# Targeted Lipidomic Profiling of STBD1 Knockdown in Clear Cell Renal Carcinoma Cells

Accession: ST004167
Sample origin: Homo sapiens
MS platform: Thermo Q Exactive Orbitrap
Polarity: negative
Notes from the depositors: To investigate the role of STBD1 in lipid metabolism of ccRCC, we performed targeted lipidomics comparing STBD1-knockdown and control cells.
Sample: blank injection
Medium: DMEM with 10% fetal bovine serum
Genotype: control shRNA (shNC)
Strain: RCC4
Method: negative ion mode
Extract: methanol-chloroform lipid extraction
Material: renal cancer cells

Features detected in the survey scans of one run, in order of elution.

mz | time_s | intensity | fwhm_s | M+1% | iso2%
887.5064 | 399 | 1.0e5 | 21 | - | -
459.8846 | 399 | 1.1e4 | 21 | - | -
1287.6813 | 400 | 1.2e5 | 8 | 56 | 24
1355.6696 | 400 | 4.1e4 | 8 | 104 | -
1023.4812 | 400 | 3.3e4 | 21 | 50 | -
956.4962 | 400 | 2.7e4 | 19 | - | -
1423.6581 | 400 | 2.5e4 | 6 | - | -
487.3222 | 400 | 1.9e4 | 29 | - | -
869.6861 | 400 | 1.9e4 | 8 | - | -
1013.4509 | 400 | 1.4e4 | 15 | - | -
265.9508 | 400 | 1.3e4 | 13 | - | -
239.1651 | 400 | 1.3e4 | 94 | - | -
225.0768 | 400 | 1.2e4 | 11 | - | -
1209.6653 | 402 | 3.2e4 | 6 | - | -
652.4568 | 402 | 2.7e4 | 13 | - | -
678.4721 | 402 | 2.4e4 | 13 | 68 | -
226.9624 | 402 | 2.3e4 | 24 | - | -
241.1444 | 402 | 2.0e4 | 16 | - | -
209.0817 | 402 | 1.6e4 | 11 | - | -
210.0771 | 402 | 1.1e4 | 18 | - | -
745.5033 | 404 | 9.6e4 | 26 | 53 | -
409.3116 | 404 | 4.1e4 | 6 | - | -
795.5172 | 405 | 4.7e4 | 37 | 55 | -
877.4768 | 405 | 1.6e4 | 18 | - | -
506.8618 | 405 | 1.3e4 | 16 | - | -
1465.9682 | 405 | 1.1e4 | 18 | - | -
1066.6532 | 407 | 3.5e4 | 10 | 61 | -
526.8514 | 407 | 1.5e4 | 31 | - | -
813.4918 | 409 | 1.6e4 | 19 | - | -
499.3647 | 409 | 1.4e4 | 50 | - | -
1265.9811 | 409 | 1.2e4 | 21 | - | -
881.5189 | 410 | 8.4e4 | 8 | 61 | -
787.5224 | 410 | 7.9e4 | 11 | 47 | -
659.5140 | 410 | 1.8e4 | 11 | - | -
269.1552 | 410 | 1.3e4 | 19 | - | -
564.4040 | 412 | 8.8e4 | 10 | 21 | -
878.5854 | 412 | 5.0e4 | 6 | - | -
855.5094 | 412 | 4.3e4 | 11 | 59 | -
923.4977 | 412 | 3.3e4 | 8 | - | -
734.4765 | 412 | 1.8e4 | 8 | - | -
632.3919 | 412 | 1.7e4 | 8 | - | -
991.4843 | 412 | 1.7e4 | 8 | - | -
662.8273 | 412 | 1.4e4 | 21 | - | -
822.5358 | 413 | 7.2e4 | 23 | 30 | -
205.8394 | 413 | 1.8e4 | 11 | - | -
471.3329 | 413 | 1.6e4 | 60 | - | -
570.8376 | 413 | 1.2e4 | 27 | - | -
712.8376 | 413 | 1.1e4 | 10 | - | -
975.5215 | 415 | 3.1e4 | 6 | - | -
889.5208 | 415 | 2.0e4 | 8 | 61 | -
248.9836 | 415 | 1.9e4 | 13 | - | -
648.8541 | 415 | 1.4e4 | 46 | - | -
704.8148 | 417 | 1.8e4 | 39 | - | -
1424.7889 | 418 | 4.8e4 | 10 | 91 | -
794.5567 | 418 | 2.2e4 | 13 | - | -
994.4472 | 418 | 1.2e4 | 11 | - | -
230.9555 | 418 | 1.1e4 | 15 | - | -
807.5031 | 420 | 1.1e5 | 13 | 55 | 16
858.4735 | 420 | 4.6e4 | 11 | 54 | -
712.4688 | 420 | 2.4e4 | 6 | - | -
1459.8477 | 420 | 2.0e4 | 10 | - | -
780.4567 | 420 | 1.7e4 | 10 | - | -
285.2440 | 420 | 1.1e4 | 18 | - | -
790.4856 | 421 | 8.9e4 | 10 | 40 | -
881.5250 | 421 | 7.6e4 | 10 | 45 | -
949.5120 | 421 | 4.4e4 | 10 | 54 | -
797.5344 | 421 | 4.1e4 | 42 | - | -
926.4614 | 421 | 3.2e4 | 10 | 77 | -
1017.5000 | 421 | 2.5e4 | 8 | - | -
845.5333 | 421 | 1.9e4 | 24 | - | -
875.4927 | 421 | 1.8e4 | 11 | - | -
806.5000 | 421 | 1.6e4 | 8 | - | -
848.4444 | 421 | 1.5e4 | 10 | - | -
668.8422 | 421 | 1.4e4 | 16 | - | -
776.8147 | 421 | 1.2e4 | 49 | - | -
309.2074 | 421 | 1.1e4 | 28 | - | -
400.9096 | 421 | 1.1e4 | 34 | - | -
813.5380 | 423 | 1.2e5 | 10 | 48 | 19
411.2210 | 423 | 6.0e4 | 6 | - | -
904.6007 | 423 | 5.9e4 | 8 | 64 | -
641.4290 | 423 | 5.5e4 | 8 | - | -
1221.7099 | 423 | 5.2e4 | 8 | 77 | -
560.3688 | 423 | 4.4e4 | 7 | - | -
685.5292 | 423 | 3.6e4 | 8 | - | -
848.5453 | 423 | 3.1e4 | 19 | 56 | -
568.8401 | 423 | 2.1e4 | 90 | - | -
372.9019 | 423 | 1.2e4 | 42 | - | -
260.8737 | 423 | 1.1e4 | 55 | - | -
257.1394 | 423 | 1.1e4 | 37 | - | -
435.8941 | 423 | 1.1e4 | 11 | - | -
220.8772 | 423 | 1.1e4 | 71 | - | -
543.4384 | 425 | 1.4e5 | 8 | 48 | -
640.4251 | 425 | 8.2e4 | 8 | - | -
562.3662 | 425 | 5.0e4 | 7 | - | -
561.3727 | 425 | 3.6e4 | 7 | - | -
598.8550 | 425 | 2.1e4 | 16 | - | -
213.1493 | 425 | 1.9e4 | 52 | - | -
803.5084 | 425 | 1.7e4 | 10 | - | -
604.8723 | 425 | 1.6e4 | 70 | - | -
469.9134 | 425 | 1.6e4 | 144 | - | -
